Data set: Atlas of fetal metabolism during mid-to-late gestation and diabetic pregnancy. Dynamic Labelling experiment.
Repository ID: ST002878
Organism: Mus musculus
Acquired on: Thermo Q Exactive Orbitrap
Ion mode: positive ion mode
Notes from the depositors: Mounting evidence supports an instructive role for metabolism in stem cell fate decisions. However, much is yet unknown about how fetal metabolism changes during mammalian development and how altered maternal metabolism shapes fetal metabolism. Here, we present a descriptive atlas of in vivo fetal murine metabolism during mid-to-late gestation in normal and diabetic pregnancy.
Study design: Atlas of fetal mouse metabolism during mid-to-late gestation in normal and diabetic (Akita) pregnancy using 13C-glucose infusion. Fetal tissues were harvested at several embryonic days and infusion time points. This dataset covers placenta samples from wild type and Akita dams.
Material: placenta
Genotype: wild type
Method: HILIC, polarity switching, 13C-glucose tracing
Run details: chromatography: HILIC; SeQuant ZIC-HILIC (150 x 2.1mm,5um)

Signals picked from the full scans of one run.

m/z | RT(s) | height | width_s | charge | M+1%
317.933 | 985 | 2.1e3 | 23 | - | -
83.086 | 988 | 4.3e3 | 330 | - | -
159.076 | 988 | 3.5e3 | 233 | - | -
322.878 | 988 | 2.9e3 | 86 | - | -
172.169 | 988 | 2.8e3 | 63 | - | -
422.837 | 988 | 2.6e3 | 89 | - | -
129.138 | 988 | 2.3e3 | 23 | - | -
119.039 | 992 | 4.6e4 | 137 | - | -
344.888 | 992 | 3.8e3 | 17 | - | -
542.813 | 992 | 3.8e3 | 371 | - | -
544.804 | 992 | 3.0e3 | 131 | - | -
108.044 | 992 | 2.6e3 | 83 | - | -
85.076 | 992 | 2.3e3 | 30 | - | -
100.112 | 995 | 2.8e4 | 79 | - | -
126.053 | 995 | 2.5e3 | 36 | - | -
352.936 | 995 | 2.3e3 | 33 | - | -
223.095 | 998 | 2.1e3 | 23 | - | -
317.941 | 1002 | 2.3e3 | 40 | - | -
482.845 | 1002 | 2.0e3 | 27 | - | -
126.054 | 1005 | 3.8e3 | 69 | - | -
212.164 | 1005 | 3.7e3 | 158 | - | -
388.252 | 1005 | 2.9e3 | 33 | - | -
186.185 | 1005 | 2.7e3 | 20 | - | -
202.107 | 1005 | 2.6e3 | 20 | - | -
264.158 | 1005 | 2.4e3 | 50 | - | -
98.071 | 1008 | 3.1e3 | 30 | - | -
81.045 | 1008 | 2.4e3 | 27 | - | -
262.143 | 1012 | 2.7e3 | 147 | - | -
227.200 | 1012 | 2.6e3 | 16 | - | -
188.091 | 1012 | 2.5e3 | 23 | - | -
119.039 | 1015 | 5.2e4 | 16 | - | -
255.096 | 1015 | 9.6e3 | 56 | - | -
234.064 | 1015 | 3.1e3 | 16 | - | -
240.170 | 1018 | 3.4e3 | 113 | - | -
149.117 | 1018 | 2.6e3 | 23 | - | -
191.163 | 1018 | 2.2e3 | 27 | - | -
212.085 | 1022 | 3.1e4 | 140 | - | -
266.966 | 1022 | 2.8e3 | 30 | - | -
99.081 | 1022 | 2.6e3 | 50 | - | -
224.127 | 1022 | 2.5e3 | 13 | - | -
110.105 | 1025 | 2.8e3 | 49 | - | -
231.133 | 1025 | 2.6e3 | 53 | - | -
452.319 | 1025 | 2.6e3 | 93 | - | -
354.034 | 1025 | 2.4e3 | 26 | - | -
182.117 | 1025 | 2.3e3 | 30 | - | -
119.039 | 1028 | 5.9e4 | 17 | - | -
168.101 | 1028 | 2.7e3 | 23 | - | -
88.022 | 1028 | 2.6e3 | 27 | - | -
102.013 | 1035 | 4.7e4 | 187 | - | -
223.063 | 1035 | 2.7e3 | 23 | - | -
126.066 | 1038 | 3.1e3 | 33 | - | -
102.128 | 1038 | 3.0e3 | 201 | - | -
290.883 | 1038 | 2.9e3 | 46 | - | -
151.050 | 1038 | 2.9e3 | 50 | - | -
392.286 | 1038 | 2.8e3 | 23 | - | -
476.835 | 1041 | 2.5e3 | 46 | - | -
120.055 | 1045 | 2.9e3 | 20 | - | -
138.091 | 1045 | 2.7e3 | 40 | - | -
687.923 | 1045 | 2.6e3 | 43 | - | -
119.039 | 1048 | 6.4e4 | 17 | - | -
199.143 | 1048 | 2.8e3 | 33 | - | -
159.149 | 1048 | 2.4e3 | 26 | - | -
544.803 | 1051 | 2.8e3 | 43 | - | -
322.878 | 1051 | 2.8e3 | 40 | - | -
227.200 | 1051 | 2.7e3 | 43 | - | -
81.045 | 1051 | 2.1e3 | 43 | - | -
299.257 | 1055 | 3.4e3 | 82 | - | -
476.850 | 1055 | 2.7e3 | 33 | - | -
313.982 | 1055 | 2.6e3 | 23 | - | -
177.127 | 1058 | 3.3e3 | 247 | - | -
162.076 | 1058 | 3.2e3 | 63 | - | -
113.109 | 1058 | 3.2e3 | 20 | - | -
119.039 | 1061 | 6.8e4 | 13 | - | -
96.045 | 1061 | 3.0e3 | 112 | - | -
432.860 | 1061 | 2.4e3 | 46 | - | -
163.115 | 1065 | 2.6e3 | 66 | - | -
112.116 | 1068 | 4.7e3 | 46 | - | -
314.178 | 1068 | 2.8e3 | 30 | - | -
119.039 | 1071 | 6.5e4 | 13 | - | -
354.034 | 1071 | 2.7e3 | 23 | - | -
166.086 | 1071 | 2.6e3 | 73 | - | -
198.123 | 1074 | 3.4e3 | 269 | - | -
280.095 | 1074 | 3.4e3 | 272 | - | -
340.914 | 1074 | 3.2e3 | 112 | - | -
158.096 | 1078 | 2.5e3 | 59 | - | -
284.919 | 1078 | 2.2e3 | 20 | - | -
112.076 | 1081 | 6.4e3 | 79 | - | -
212.164 | 1081 | 3.7e3 | 72 | - | -
313.941 | 1084 | 2.7e3 | 66 | - | -
102.013 | 1087 | 5.9e4 | 59 | - | -
244.944 | 1087 | 3.8e3 | 386 | - | -
113.109 | 1087 | 2.6e3 | 20 | - | -
165.091 | 1091 | 3.1e3 | 211 | - | -
410.016 | 1094 | 3.1e3 | 36 | - | -
137.065 | 1094 | 3.1e3 | 30 | - | -
171.120 | 1094 | 3.1e3 | 249 | - | -
375.936 | 1097 | 1.5e4 | 435 | - | -
421.171 | 1097 | 4.2e3 | 460 | - | -
209.068 | 1101 | 1.5e4 | 425 | - | -
418.891 | 1101 | 3.9e3 | 351 | - | -
